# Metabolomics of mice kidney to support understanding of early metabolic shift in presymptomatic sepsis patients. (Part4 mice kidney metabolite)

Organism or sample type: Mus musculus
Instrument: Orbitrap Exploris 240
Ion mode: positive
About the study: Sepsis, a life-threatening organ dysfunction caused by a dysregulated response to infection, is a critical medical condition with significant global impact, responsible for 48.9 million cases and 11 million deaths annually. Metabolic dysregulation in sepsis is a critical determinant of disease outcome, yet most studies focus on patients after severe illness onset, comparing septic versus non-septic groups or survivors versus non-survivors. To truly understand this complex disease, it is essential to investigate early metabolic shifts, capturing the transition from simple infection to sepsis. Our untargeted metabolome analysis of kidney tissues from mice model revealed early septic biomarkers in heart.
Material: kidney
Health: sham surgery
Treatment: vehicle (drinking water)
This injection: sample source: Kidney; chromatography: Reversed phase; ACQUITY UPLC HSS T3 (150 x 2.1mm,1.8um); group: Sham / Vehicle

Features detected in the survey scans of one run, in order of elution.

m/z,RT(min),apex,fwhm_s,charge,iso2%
230.113,4.49,1.9e5,4,-,-
236.113,4.49,1.5e5,3,-,-
301.151,4.50,8.1e5,3,-,-
304.150,4.50,4.3e5,3,-,-
318.177,4.50,2.6e5,4,-,-
74.060,4.50,2.4e5,19,-,-
260.197,4.50,1.6e5,3,-,-
356.193,4.51,5.4e5,3,-,-
233.642,4.51,2.7e5,3,-,-
420.197,4.51,1.6e5,2,-,-
117.959,4.52,1.2e6,5,-,-
249.108,4.52,2.3e5,2,-,-
102.091,4.52,2.1e5,3,-,-
119.959,4.52,1.5e5,115,-,-
261.144,4.54,1.0e6,3,-,-
326.182,4.54,5.8e5,3,-,-
425.033,4.54,1.5e5,2,-,-
418.241,4.54,1.5e5,5,-,-
431.261,4.55,1.0e6,3,1,-
204.134,4.55,2.3e5,3,-,-
213.123,4.56,1.0e6,18,1,-
247.129,4.56,7.5e5,3,-,-
187.108,4.56,7.1e5,3,-,-
69.045,4.56,5.1e5,29,-,-
276.101,4.56,5.1e5,4,1,-
252.966,4.56,2.8e5,3,-,-
245.150,4.56,2.1e5,3,-,-
381.159,4.56,1.6e5,3,-,-
175.023,4.57,6.1e5,3,-,-
345.177,4.57,4.0e5,4,1,-
384.551,4.57,2.4e5,3,3,-
154.025,4.57,2.4e5,3,-,-
104.071,4.59,1.1e6,3,-,-
381.230,4.59,1.1e6,3,2,-
229.118,4.59,5.4e5,4,-,-
254.489,4.59,4.6e5,3,-,-
383.229,4.59,4.1e5,3,-,-
262.140,4.59,3.7e5,4,1,-
301.151,4.59,2.8e5,4,-,-
197.090,4.59,2.7e5,3,-,-
310.140,4.59,1.7e5,2,-,-
408.190,4.59,1.5e5,3,-,-
344.147,4.61,1.6e6,4,1,-
277.158,4.61,5.9e5,3,2,-
266.139,4.61,2.1e5,4,-,-
255.134,4.61,1.6e5,3,-,-
283.129,4.61,1.6e5,3,-,-
245.077,4.62,4.5e5,3,-,-
118.123,4.62,3.0e5,3,-,-
154.123,4.62,1.9e5,3,-,-
221.095,4.63,1.1e6,3,1,-
464.801,4.63,2.6e5,2,2,-
150.058,4.63,1.9e5,3,-,-
232.129,4.65,6.1e5,3,-,-
214.119,4.65,4.7e5,3,-,-
215.103,4.65,4.3e5,3,1,-
278.117,4.65,4.1e5,3,-,-
267.145,4.65,3.3e5,3,-,-
259.104,4.66,2.3e5,3,-,-
86.060,4.66,1.9e5,4,-,-
259.129,4.66,1.8e5,3,-,-
287.669,4.66,1.5e5,3,-,-
350.181,4.67,1.5e6,3,1,2
112.050,4.67,4.5e5,3,-,-
196.181,4.67,3.9e5,3,1,-
301.151,4.67,2.7e5,3,-,-
373.256,4.67,2.3e5,3,-,-
210.112,4.67,1.7e5,9,1,-
383.138,4.69,6.1e5,3,-,-
389.240,4.69,2.1e5,3,-,-
252.123,4.69,1.5e5,10,-,-
258.156,4.70,4.9e5,2,-,-
359.204,4.70,4.5e5,2,-,-
117.959,4.71,1.1e6,10,-,-
132.958,4.71,7.8e5,36,-,-
303.166,4.71,1.7e5,3,-,-
80.049,4.72,1.1e6,3,-,-
307.025,4.72,1.0e6,3,1,46
345.028,4.72,6.7e5,2,-,-
222.980,4.72,3.7e5,3,-,-
145.037,4.72,3.2e5,3,-,-
96.044,4.72,1.8e5,30,-,-
368.911,4.72,1.8e5,3,-,-
349.024,4.72,1.5e5,3,-,-
386.921,4.72,1.5e5,3,-,-
347.028,4.73,4.7e5,3,-,-
365.174,4.73,3.2e5,3,-,-
79.042,4.73,3.0e5,3,-,-
240.991,4.73,2.3e5,3,-,-
202.004,4.73,1.9e5,4,-,-
185.165,4.74,1.4e6,3,1,-
215.139,4.74,9.8e5,3,1,-
374.240,4.75,9.9e5,3,1,-
269.161,4.75,8.2e5,2,-,-
258.174,4.75,5.9e5,3,-,-
86.096,4.75,3.8e5,4,-,-
251.106,4.75,3.4e5,3,-,-
88.076,4.77,2.4e5,27,-,-
293.122,4.77,2.3e5,3,-,-
97.076,4.77,2.2e5,32,-,-
